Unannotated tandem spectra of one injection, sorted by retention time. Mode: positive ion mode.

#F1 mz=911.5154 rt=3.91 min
<pre>
    526.3224;100
    911.5188;49
    683.3747;40
    527.3303;39
    273.1208;32
    386.2007;28
    229.1539;22
    684.3702;20
    358.2079;20
    298.1779;17
    211.1427;16
    352.1006;13
    226.1173;11
    596.3561;10
    456.2838;10
    640.4051;9
    299.1783;9
    457.2915;9
    257.1221;8
    369.1793;8
    155.0804;8
    316.1824;8
</pre>

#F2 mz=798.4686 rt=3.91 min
<pre>
    413.2747;100
    798.4761;66
    386.2040;34
    320.1630;23
    483.2574;22
    667.3679;22
    466.2326;19
    414.2799;18
    650.3522;17
    282.1815;17
    185.1282;17
    211.1439;16
    412.2181;16
    596.3420;15
    325.1817;14
    668.3812;13
    579.3187;12
    467.2338;12
    580.3046;11
    183.1460;11
    395.2600;10
    212.1032;10
</pre>

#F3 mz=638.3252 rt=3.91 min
<pre>
    377.1807;100
    300.1896;34
    245.1283;31
    378.1850;23
    211.1463;23
    120.0802;21
    280.1315;20
    331.0834;19
    185.1657;19
    183.1427;17
    187.1040;15
    169.1351;15
    268.1704;14
    215.1429;14
    156.0766;12
    301.2009;12
    136.0730;12
    86.0951;11
    201.1192;11
    203.1369;11
    217.1344;10
    229.0989;10
</pre>

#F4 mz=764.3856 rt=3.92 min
<pre>
    403.1974;100
    284.1404;32
    505.2375;28
    261.1182;21
    404.2028;21
    566.2596;21
    136.0753;20
    306.1430;18
    199.1429;18
    256.1399;15
    385.1869;14
    285.1465;12
    233.1267;10
    506.2386;10
    764.3887;9
    289.1218;9
    245.1207;9
    567.2649;8
    257.1226;7
    362.2053;7
    359.1729;6
    369.2188;6
</pre>

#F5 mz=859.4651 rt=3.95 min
<pre>
    377.1823;100
    483.2952;80
    370.2100;50
    353.1816;38
    257.1237;37
    465.2808;31
    484.2980;25
    859.4773;23
    245.1296;20
    466.2689;16
    354.1846;15
    378.1861;15
    505.2364;15
    187.1084;13
    217.1332;13
    352.1939;12
    371.2140;11
    490.2624;11
    841.4849;9
    485.2953;8
    280.1308;8
    438.2745;8
</pre>

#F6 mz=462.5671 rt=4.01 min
<pre>
    120.0800;100
    235.1074;29
    136.0743;22
    400.2006;21
    303.1524;20
    129.0999;18
    171.1102;15
    245.1202;15
    110.0692;15
    166.0601;15
    237.1192;13
    157.1314;11
    300.1569;10
    86.0980;10
    173.1311;10
    185.1259;10
    279.1717;10
    304.1430;9
    199.0986;9
    212.1239;9
    230.1396;9
    341.1886;8
</pre>

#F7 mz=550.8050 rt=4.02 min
<pre>
    229.1508;100
    261.1193;55
    242.1472;53
    505.2325;48
    370.2053;46
    147.0755;36
    483.2971;33
    230.1542;29
    120.0776;28
    355.2320;26
    293.1819;24
    213.0862;23
    211.1438;23
    217.1336;22
    183.1486;22
    185.1299;21
    243.1481;21
    129.0988;20
    199.1802;20
    359.1615;19
    240.0944;19
    244.0888;18
</pre>

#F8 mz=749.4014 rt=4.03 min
<pre>
    187.1060;100
    739.4001;13
    188.1043;8
    573.3008;8
    300.1883;8
    626.3112;6
    523.2472;6
    226.1183;6
    211.1431;6
    136.0756;5
    329.1777;5
    216.0925;5
    481.2394;5
    740.4069;5
    147.0754;4
    242.1435;4
    197.1261;4
    242.1592;4
    301.1907;4
    215.1378;4
    213.1156;4
    355.1794;3
</pre>

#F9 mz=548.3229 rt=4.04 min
<pre>
    229.1531;100
    457.2390;18
    316.1816;17
    230.1562;17
    129.1013;11
    86.0945;11
    526.3272;11
    298.1776;10
    183.1493;10
    185.1296;10
    320.1607;9
    245.1278;9
    458.2471;9
    157.0983;8
    440.2099;8
    211.1438;8
    217.1348;7
    280.1635;7
    185.0915;6
    199.1808;6
    279.1339;6
    256.1651;6
</pre>

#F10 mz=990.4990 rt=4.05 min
<pre>
    990.4918;100
    614.3228;59
    354.1730;22
    501.2475;20
    615.3242;20
    377.1776;16
    586.3164;15
    226.1151;15
    502.2370;14
    389.2260;13
    204.0882;13
    443.2450;13
    147.0712;13
    501.1963;12
    587.3240;12
    314.1682;11
    373.1797;10
    490.2710;9
    988.4979;9
    355.1804;9
    258.0994;9
    457.2771;9
</pre>

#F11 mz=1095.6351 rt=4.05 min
<pre>
    526.3155;100
    1095.6256;71
    867.4866;27
    527.3248;23
    570.3242;23
    207.0636;13
    571.3260;10
    190.0542;10
    442.1973;10
    452.2695;9
    469.2692;9
    354.1743;9
    629.3462;9
    213.1252;8
    301.1384;8
    1092.5936;8
    470.2658;8
    138.0567;8
    821.4048;8
    355.1541;7
    227.1436;7
    186.0748;7
</pre>

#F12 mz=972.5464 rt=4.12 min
<pre>
    596.3787;100
    377.1819;89
    483.2907;57
    972.5594;54
    370.2026;34
    378.1829;28
    568.3773;26
    597.3817;26
    484.2991;25
    245.1266;24
    226.1150;23
    490.2602;23
    244.1300;19
    455.2997;18
    478.2209;14
    353.1856;13
    471.2543;12
    354.1772;12
    242.1485;12
    197.1272;12
    466.2648;11
    485.3307;11
</pre>

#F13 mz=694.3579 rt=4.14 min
<pre>
    159.1121;100
    187.1063;56
    217.1196;26
    301.1510;17
    160.1151;8
    188.1095;7
    87.0542;5
    120.0787;4
    129.0984;4
    302.1530;4
    114.0878;4
    284.1227;4
    227.1628;4
    226.1225;4
    229.1581;3
    256.1300;3
    130.1011;3
    435.2357;3
    200.1366;3
    172.1137;3
    226.1562;3
    482.2378;3
</pre>

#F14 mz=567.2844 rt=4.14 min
<pre>
    516.2427;100
    505.2387;98
    369.1728;98
    261.1169;68
    244.0904;66
    147.0773;61
    241.1196;55
    506.2374;42
    488.2191;33
    120.0795;31
    370.1788;23
    129.1041;23
    359.1721;23
    245.1365;22
    86.0973;21
    276.1333;20
    517.2487;19
    130.0486;19
    360.1638;18
    213.1215;18
    226.0801;18
    245.0976;18
</pre>

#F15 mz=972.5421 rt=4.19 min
<pre>
    490.2629;100
    972.5423;38
    491.2677;25
    483.2907;25
    370.2083;17
    353.1804;16
    826.4748;10
    603.3431;9
    466.2715;8
    465.2711;7
    257.1249;7
    344.1821;7
    827.4799;6
    226.1223;6
    246.1411;5
    354.1713;5
    207.0721;4
    345.1906;4
    490.1671;4
    147.0774;4
    240.0966;4
    727.4048;4
</pre>

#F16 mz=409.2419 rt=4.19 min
<pre>
    177.0529;100
    235.1414;22
    147.0422;18
    199.1793;13
    265.1540;13
    145.0247;11
    147.0761;10
    234.1099;9
    218.1164;7
    86.0976;7
    130.0510;7
    332.1653;5
    178.0556;5
    217.0846;5
    117.0308;4
    217.1334;4
    245.1281;4
    227.1694;4
    235.1081;3
    216.0966;3
    181.0630;3
    295.2333;3
</pre>

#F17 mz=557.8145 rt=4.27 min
<pre>
    263.1388;100
    264.1443;13
    257.1198;13
    199.1771;12
    385.1817;12
    132.1006;11
    353.1920;11
    201.1163;10
    370.1959;10
    386.1834;9
    187.0719;9
    245.1768;8
    233.1288;8
    213.1569;8
    190.0577;7
    181.0895;7
    299.1427;7
    467.2720;7
    177.0617;7
    214.1167;7
    294.1164;7
    227.1132;7
</pre>

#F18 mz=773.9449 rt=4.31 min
<pre>
    480.2751;100
    481.2780;30
    498.2854;25
    462.2656;24
    516.2950;9
    482.2756;8
    499.2892;8
    463.2674;8
    126.0209;5
    337.2493;3
    517.2990;3
    355.2614;2
</pre>

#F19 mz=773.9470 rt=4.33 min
<pre>
    480.2766;100
    481.2810;36
    462.2667;28
    498.2862;26
    482.2796;9
    516.2997;8
    126.0216;6
    463.2707;5
    499.2947;4
    337.2505;3
    355.2572;3
    517.3000;3
    483.2767;2
</pre>

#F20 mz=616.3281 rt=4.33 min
<pre>
    614.3198;100
    354.1678;65
    501.2379;56
    243.1039;51
    226.1191;37
    601.2910;34
    359.1652;31
    242.1432;30
    586.3279;28
    260.1565;27
    217.1337;24
    502.2518;23
    487.2219;20
    339.1601;19
    357.1664;18
    488.2064;17
    587.3261;17
    602.2786;17
    374.1966;17
    245.1140;16
    376.2035;15
    584.2657;15
</pre>

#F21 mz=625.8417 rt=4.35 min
<pre>
    623.0336;100
    426.2038;65
    622.0247;34
    245.1279;30
    217.1356;29
    624.0398;25
    427.2103;23
    329.1512;17
    182.0808;13
    539.2836;10
    226.1256;9
    257.1246;8
    246.1374;7
    599.3151;7
    354.1852;6
    165.0583;6
    213.1230;6
    353.1847;4
    183.0805;4
    212.1061;4
    218.1351;4
    325.1959;4
</pre>

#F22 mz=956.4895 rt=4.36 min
<pre>
    441.2018;100
    265.1527;27
    177.0532;25
    442.2056;24
    291.1325;7
    443.2129;5
    266.1537;4
    178.0574;3
</pre>

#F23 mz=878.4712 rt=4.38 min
<pre>
    618.3193;100
    619.3289;45
    441.1996;21
    463.1823;20
    487.2336;19
    359.1809;19
    245.1288;18
    374.1982;16
    615.3035;14
    226.1203;14
    217.1355;13
    261.1619;13
    617.3016;13
    177.0542;12
    587.3131;11
    190.0493;11
    355.1569;11
    731.3590;10
    120.0813;10
    747.4116;10
    187.1081;9
    265.1483;9
</pre>

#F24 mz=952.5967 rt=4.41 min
<pre>
    526.3258;100
    723.4402;43
    426.2707;40
    313.1859;32
    527.3254;28
    229.1543;20
    636.4098;19
    724.4424;18
    952.6035;18
    398.2671;17
    490.2706;16
    610.3540;14
    298.1757;14
    136.0726;12
    86.0979;12
    211.1440;11
    245.1228;10
    356.2361;10
    705.4274;10
    212.1062;9
    355.1582;9
    207.1161;9
</pre>

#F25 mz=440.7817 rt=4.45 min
<pre>
    177.0552;100
    229.1550;50
    211.1420;16
    178.0562;16
    298.1775;14
    145.0271;13
    183.1497;12
    242.1483;11
    265.1549;10
    157.0975;8
    280.1688;7
    316.1891;7
    86.0971;6
    217.1310;6
    266.1559;5
    230.1580;5
    197.1298;4
    185.0966;3
    339.2044;3
    426.2375;3
    201.1218;3
    214.1516;2
</pre>

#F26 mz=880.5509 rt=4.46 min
<pre>
    526.3243;100
    652.4057;55
    880.5519;41
    298.1755;37
    242.1503;32
    527.3259;30
    229.1542;26
    316.1863;21
    653.4099;17
    539.3205;17
    355.2357;17
    452.2889;16
    634.3933;11
    565.3697;10
    211.1442;9
    424.2558;7
    426.2342;7
    327.2393;7
    639.4183;7
    528.3260;7
    280.1664;7
    411.2601;6
</pre>

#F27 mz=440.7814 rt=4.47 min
<pre>
    177.0551;100
    229.1535;46
    242.1472;12
    183.1511;11
    211.1440;11
    145.0280;10
    298.1754;9
    265.1565;8
    86.0968;8
    230.1562;7
    178.0579;7
    280.1661;5
    120.0756;5
    214.1538;5
    143.1064;4
    266.1553;4
    157.0975;4
    197.1244;4
    248.1234;4
    355.2435;3
    327.2435;3
    228.1714;3
</pre>

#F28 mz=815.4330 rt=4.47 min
<pre>
    435.2357;100
    563.2911;27
    436.2366;22
    496.2810;19
    811.5099;19
    480.2722;16
    671.3806;15
    183.1507;13
    812.5186;13
    211.1438;13
    126.0192;13
    226.1176;13
    244.0949;13
    528.3315;13
    584.3733;13
    538.2773;12
    462.2688;12
    597.3383;12
    452.2890;11
    620.2499;11
    582.3710;11
    373.1953;11
</pre>

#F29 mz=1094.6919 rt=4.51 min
<pre>
    526.3254;100
    1094.6871;87
    569.3649;43
    866.5423;36
    527.3245;31
    456.2877;26
    570.3687;16
    867.5397;15
    848.5484;10
    316.1899;10
    528.3162;9
    639.4108;8
    779.5114;8
    207.0698;7
    640.4044;7
    868.5420;7
    413.2448;7
    229.1561;6
    336.1158;6
    343.2049;6
    780.5217;6
    866.4722;5
</pre>

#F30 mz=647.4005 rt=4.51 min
<pre>
    229.1587;100
    298.1790;17
    316.1966;16
    230.1623;12
    526.3340;9
    187.1118;6
    527.3394;6
    133.0602;6
    129.1097;6
    260.1107;6
    542.2897;6
    185.0964;5
    136.0783;4
    638.3741;4
    215.1468;4
    627.3870;4
    644.0262;4
    110.0709;4
    183.1539;4
    554.2460;4
    171.0738;4
    104.0607;3
</pre>

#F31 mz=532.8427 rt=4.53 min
<pre>
    229.1566;100
    313.1926;20
    426.2784;19
    185.1313;16
    316.1901;14
    398.2817;13
    230.1593;13
    183.1511;12
    526.3344;11
    211.1492;10
    298.1806;10
    86.0969;10
    185.0959;8
    285.1955;8
    157.1325;7
    411.2766;6
    200.1094;6
    242.1519;6
    314.1927;6
    355.2381;5
    511.3614;5
    157.0919;5
</pre>

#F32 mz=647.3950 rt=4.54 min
<pre>
    229.1588;100
    316.1936;16
    526.3273;14
    298.1820;12
    230.1620;10
    200.1042;5
    313.1921;5
    527.3294;4
    317.1916;4
    231.1647;4
    129.1037;4
    280.1671;3
    185.0895;3
    542.3030;3
    524.2963;3
    102.0560;3
    456.2924;3
    260.1130;3
    182.0935;3
    525.2855;3
    299.1841;3
    638.3526;3
</pre>

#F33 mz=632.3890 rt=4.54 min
<pre>
    229.1584;100
    316.1914;21
    526.3343;14
    230.1611;12
    298.1829;9
    625.3798;9
    512.2946;5
    313.1932;4
    426.2211;4
    384.2305;4
    367.2065;4
    200.1024;4
    211.1446;4
    280.1743;3
    626.3761;3
    527.3521;3
    317.1959;3
    185.0955;3
    241.1257;3
    339.2122;3
    296.1697;3
    129.1038;3
</pre>

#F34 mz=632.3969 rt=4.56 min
<pre>
    229.1564;100
    316.1876;21
    230.1591;14
    298.1736;10
    313.1902;10
    526.3171;9
    512.2809;8
    625.3591;8
    185.0925;7
    211.1495;6
    280.1661;6
    200.1025;6
    317.1967;5
    296.1628;4
    426.2598;4
    183.1489;4
    213.1248;4
    342.1768;4
    597.3747;4
    367.1988;4
    285.1857;4
    527.3417;3
</pre>

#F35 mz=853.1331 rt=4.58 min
<pre>
    435.2408;100
    563.2973;48
    227.1757;43
    391.2003;36
    203.1055;33
    436.2445;27
    452.2943;22
    347.1069;19
    676.3778;19
    392.2115;19
    207.0684;18
    471.2629;17
    213.1237;16
    227.1047;16
    697.4554;14
    183.1478;14
    216.0974;13
    129.1004;12
    86.0974;11
    697.4100;11
    199.1810;11
    389.2235;11
</pre>

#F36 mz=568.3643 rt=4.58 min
<pre>
    229.1567;100
    384.2258;30
    157.1353;30
    298.1761;24
    230.1584;23
    256.1680;23
    316.1943;20
    497.3209;18
    86.0967;14
    526.3260;13
    185.1294;12
    201.1192;11
    282.1866;10
    186.1364;10
    143.1157;10
    393.2578;9
    313.1879;8
    243.1681;8
    527.3276;8
    227.1725;7
    280.1723;7
    470.3252;7
</pre>

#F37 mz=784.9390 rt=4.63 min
<pre>
    538.2809;100
    462.2713;65
    480.2802;47
    498.2913;27
    463.2766;23
    539.2838;21
    499.2862;15
    516.3049;13
    337.2502;13
    481.2785;11
    540.3043;8
    520.2651;7
    482.2909;7
    462.2057;6
    229.1251;6
    464.2888;6
    539.1824;5
    500.2901;5
    517.2960;5
    373.1916;4
    319.2414;4
    533.3435;4
</pre>

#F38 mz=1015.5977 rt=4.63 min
<pre>
    462.2710;100
    480.2805;91
    498.2880;65
    463.2712;38
    516.3021;33
    499.2924;14
    464.2792;13
    481.2763;11
    465.2905;10
    337.2546;7
    228.1410;7
    227.1493;6
    517.3000;6
    294.1230;6
    146.0933;5
    381.2228;5
    169.0975;5
    503.2548;5
    523.2645;5
    1010.5214;5
    204.0964;5
    208.0694;5
</pre>

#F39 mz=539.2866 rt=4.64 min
<pre>
    148.0044;100
    484.2537;39
    395.2585;34
    413.2686;22
    502.2632;21
    485.2559;17
    359.2362;8
    520.2772;7
    396.2625;7
    503.2657;7
    414.2689;6
    521.2910;5
    295.2018;5
    377.2442;5
    149.9996;5
    149.0050;4
    338.2551;4
    378.2486;4
    255.1815;3
    536.2413;3
    319.2518;3
    337.2578;3
</pre>

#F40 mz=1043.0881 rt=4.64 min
<pre>
    1031.6107;100
    1032.6034;63
    462.2678;61
    516.2985;54
    498.2864;53
    480.2831;43
    538.2824;35
    1033.5847;30
    517.3087;23
    499.2879;17
    463.2716;16
    464.2667;16
    1034.5972;15
    482.2843;15
    533.3277;14
    1031.4899;13
    534.3373;10
    539.2834;9
    1031.4104;9
    481.2839;9
    535.3468;8
    1037.6008;8
</pre>

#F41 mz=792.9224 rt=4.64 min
<pre>
    462.2700;100
    480.2759;65
    498.2927;63
    538.2797;52
    463.2748;40
    481.2892;24
    516.3039;21
    499.2997;19
    517.3076;15
    539.2909;11
    337.2544;10
    482.2802;9
    500.2982;8
    533.3301;8
    199.1499;7
    533.3673;7
    560.2686;7
    173.1280;7
    214.1676;7
    319.2450;7
    502.2581;6
    201.1230;6
</pre>

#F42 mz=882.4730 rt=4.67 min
<pre>
    435.2366;100
    314.2085;46
    462.2713;46
    615.2344;35
    616.2338;33
    201.1202;32
    563.2911;24
    177.0533;23
    480.2774;19
    879.3762;16
    880.3966;15
    436.2409;15
    211.1431;14
    538.2744;14
    564.2975;14
    202.1259;13
    615.1848;12
    175.1233;11
    498.2953;11
    463.2724;11
    411.2578;9
    601.7881;9
</pre>

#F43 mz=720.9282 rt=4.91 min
<pre>
    376.2199;100
    211.1475;40
    183.1500;34
    673.3924;29
    377.2272;20
    655.3657;18
    463.2477;17
    280.1621;14
    200.1017;14
    542.2905;13
    313.1831;13
    166.0875;13
    674.4021;12
    485.2740;11
    298.1634;9
    212.1423;8
    299.1757;8
    637.3418;8
    675.3998;8
    656.3755;8
    465.2527;7
    695.3776;7
</pre>

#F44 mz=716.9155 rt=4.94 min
<pre>
    412.2837;100
    430.2923;87
    448.3058;59
    466.3150;53
    504.2599;37
    413.2845;22
    449.3077;17
    505.2598;16
    431.2937;15
    337.2492;13
    488.3004;9
    522.2708;8
    489.2983;7
    485.2919;7
    468.3217;6
    467.3131;6
    183.1479;5
    414.2949;5
    485.8076;5
    191.0783;5
    284.1419;5
    226.1053;5
</pre>

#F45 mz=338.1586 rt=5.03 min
<pre>
    145.0280;100
    177.0543;73
    117.0320;25
    144.0825;21
    149.0604;17
    146.0318;10
    178.0589;9
    118.0386;8
    134.0339;8
    89.0376;7
    143.0740;4
    162.0232;3
</pre>

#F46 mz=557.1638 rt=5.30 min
<pre>
    177.0551;100
    145.0282;23
    178.0587;16
    169.0477;12
    109.0269;4
    127.0372;3
    285.0736;3
    303.0875;2
</pre>

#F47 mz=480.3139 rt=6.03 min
<pre>
    184.0755;100
    104.1062;56
    124.9998;22
    185.0777;17
    86.0946;14
    106.1093;4
    166.0603;4
    181.0282;4
    135.1098;4
    105.1072;3
    177.1172;3
    130.1041;2
    297.0364;2
    107.0884;2
    257.1122;2
    207.1562;2
    382.1556;2
</pre>

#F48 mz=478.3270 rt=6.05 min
<pre>
    184.0717;100
    104.1052;40
    124.9990;16
    181.0214;9
    240.1033;7
    166.0641;5
    478.3223;4
    185.0757;4
    147.0917;4
    122.1059;4
    86.0945;4
    121.0985;4
    97.0579;3
    431.2077;3
    293.1289;3
    165.0879;3
    433.2271;3
    304.2658;3
</pre>

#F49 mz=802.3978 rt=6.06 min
<pre>
    490.2875;100
    431.2127;41
    104.1066;26
    491.2921;19
    432.2182;10
    556.2981;3
    492.2911;3
</pre>

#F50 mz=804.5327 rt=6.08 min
<pre>
    490.2880;100
    431.2135;40
    104.1056;31
    491.2894;29
    432.2198;8
    492.2931;4
    120.0840;4
    431.1638;3
    105.1124;3
    86.0955;2
    146.9815;2
</pre>

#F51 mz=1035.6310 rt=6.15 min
<pre>
    518.3224;100
    519.3234;49
    104.1030;30
    184.0683;30
    540.2984;23
    410.2592;14
    541.2907;11
    516.2997;10
    411.2771;9
    621.4043;8
    126.0173;7
    104.0478;7
    517.3092;7
    997.3976;7
    217.0858;6
    1033.6119;6
    201.1216;6
    366.1144;6
    370.1687;6
    86.0884;5
    655.3355;5
    217.1430;5
</pre>

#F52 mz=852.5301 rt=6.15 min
<pre>
    540.3051;100
    104.1053;33
    541.3071;31
    482.2431;21
    481.2387;17
    542.2983;13
    518.3380;7
    136.0777;5
    105.1093;5
    238.2531;5
    506.2877;5
    214.1115;5
    377.1516;5
    432.2494;5
    457.2433;4
    685.4119;4
    382.1790;4
    135.1183;4
    498.2666;4
    120.0882;4
    181.1348;4
    139.1166;4
</pre>

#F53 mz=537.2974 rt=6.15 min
<pre>
    481.2288;100
    104.1073;70
    482.2367;22
    184.0694;20
    146.9802;18
    185.0748;8
    447.1734;8
    534.3159;8
    86.0937;7
    335.2488;5
    423.1930;5
    195.0631;5
    477.2435;4
    459.1990;4
    258.0470;4
</pre>

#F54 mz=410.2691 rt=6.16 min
<pre>
    238.2552;100
    239.2588;22
    256.2679;21
    98.9834;18
    155.0136;15
    84.0822;7
    257.2758;5
    98.0973;5
    123.1186;4
    95.0826;3
    170.1927;3
    336.2229;3
    240.2599;2
    136.0174;2
</pre>

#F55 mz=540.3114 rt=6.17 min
<pre>
    184.0726;100
    481.2313;26
    104.1054;26
    146.9795;11
    482.2366;9
    335.2463;5
    86.0952;4
    481.1784;4
    185.0712;3
    407.1255;3
    483.2443;3
    423.1982;2
    164.9891;2
    109.1031;2
    137.0611;2
    269.1254;2
    159.1155;2
    336.2544;2
    187.0957;2
    524.2913;2
</pre>

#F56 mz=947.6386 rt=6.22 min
<pre>
    494.3226;100
    452.3129;73
    454.3275;64
    495.3278;25
    453.3147;21
    945.6291;19
    455.3326;18
    104.1064;16
    947.6385;14
    184.0741;12
    496.3273;5
    476.3117;4
    477.3101;2
    474.3004;2
</pre>

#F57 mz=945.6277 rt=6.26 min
<pre>
    452.3116;100
    494.3199;79
    104.1057;28
    184.0699;26
    453.3154;25
    945.6154;20
    495.3267;17
    494.2735;12
    454.3289;10
    516.3077;9
    474.2827;7
    137.0828;5
    476.3055;5
    455.3362;4
    199.1106;4
    575.2637;4
    517.3022;4
    306.2754;3
    320.0907;3
    185.0773;3
    337.2045;3
    203.0711;3
</pre>

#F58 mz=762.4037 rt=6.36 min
<pre>
    184.0741;100
    516.3223;77
    517.3175;24
    220.0403;21
    188.0808;18
    104.1000;13
    276.0734;12
    546.3122;11
    152.0675;11
    185.0722;11
    542.3409;10
    546.2749;8
    276.0462;8
    184.0299;8
    520.3558;8
    393.2607;7
    202.0280;7
    438.3181;7
    521.3533;6
    564.3562;6
    482.3607;6
    240.0944;6
</pre>

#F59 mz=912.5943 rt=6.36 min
<pre>
    542.3392;100
    483.2654;18
    543.3424;17
    544.3550;13
    543.2795;12
    146.9798;9
    542.2167;8
    484.2424;8
    436.2967;7
    337.2895;6
    244.1012;6
    104.1099;6
    86.0922;5
    184.0791;5
    544.2856;5
    509.7593;4
    121.0946;4
    437.2706;4
    132.1001;3
    120.0821;3
    505.2826;3
    226.0641;3
</pre>

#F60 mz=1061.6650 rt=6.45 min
<pre>
    542.3248;100
    520.3458;54
    544.3398;49
    104.1065;44
    543.3293;29
    1061.6619;27
    521.3493;17
    545.3447;12
    483.2549;9
    184.0709;5
    534.3609;4
    623.4426;3
    546.3387;2
    1039.6774;2
    522.3391;2
    484.2726;2
    502.3156;2
</pre>

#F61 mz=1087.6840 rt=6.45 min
<pre>
    520.3467;100
    568.3469;55
    1087.6854;22
    569.3475;21
    521.3393;20
    104.1067;16
    184.0746;12
    542.3092;7
    570.3463;5
    522.3511;4
    566.3214;4
    543.3198;3
    550.3190;3
    502.3466;3
    544.3460;2
    671.4497;2
    502.3171;2
</pre>

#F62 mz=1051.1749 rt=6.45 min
<pre>
    520.3467;100
    1039.6921;50
    1040.6945;33
    542.3282;33
    521.3303;29
    1040.6426;19
    543.3416;13
    313.2734;12
    479.3211;11
    522.3309;9
    1041.6649;9
    1041.7300;7
    534.3403;7
    184.0714;6
    104.1017;6
    1042.6940;6
    313.2368;5
    738.3823;5
    555.2784;5
    235.0189;4
    555.2512;4
    574.2805;4
</pre>

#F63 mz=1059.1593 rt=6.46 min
<pre>
    542.3310;100
    520.3470;35
    543.3340;25
    104.1074;24
    544.3326;21
    521.3622;9
    521.3306;7
    534.3802;7
    545.3510;7
    534.3321;5
    1039.6531;5
    1039.7046;4
    542.2009;3
    448.3100;3
    483.1974;3
    623.4423;3
    105.1022;3
    522.3481;3
    1040.6201;2
    313.2781;2
    554.3187;2
    520.2216;2
</pre>

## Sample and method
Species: Mus musculus
MS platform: maXis
Study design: Antibiotic-treated mice were gavaged with individual bile acids (glycocholic, taurocholic, tyrosocholic, or a phenylalanocholic/leucocholic/tyrosocholic mix) or vehicle. Tissues and blood from many body sites were profiled by LC-MS to map bile acid distribution.
Treatment: gavage of Glycocholic acid
Background: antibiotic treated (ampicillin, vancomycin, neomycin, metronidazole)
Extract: methanol-water (7:3)
Health: healthy
Material: stomach
Method: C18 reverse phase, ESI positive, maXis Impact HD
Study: Antibiotic Mice All Tissue
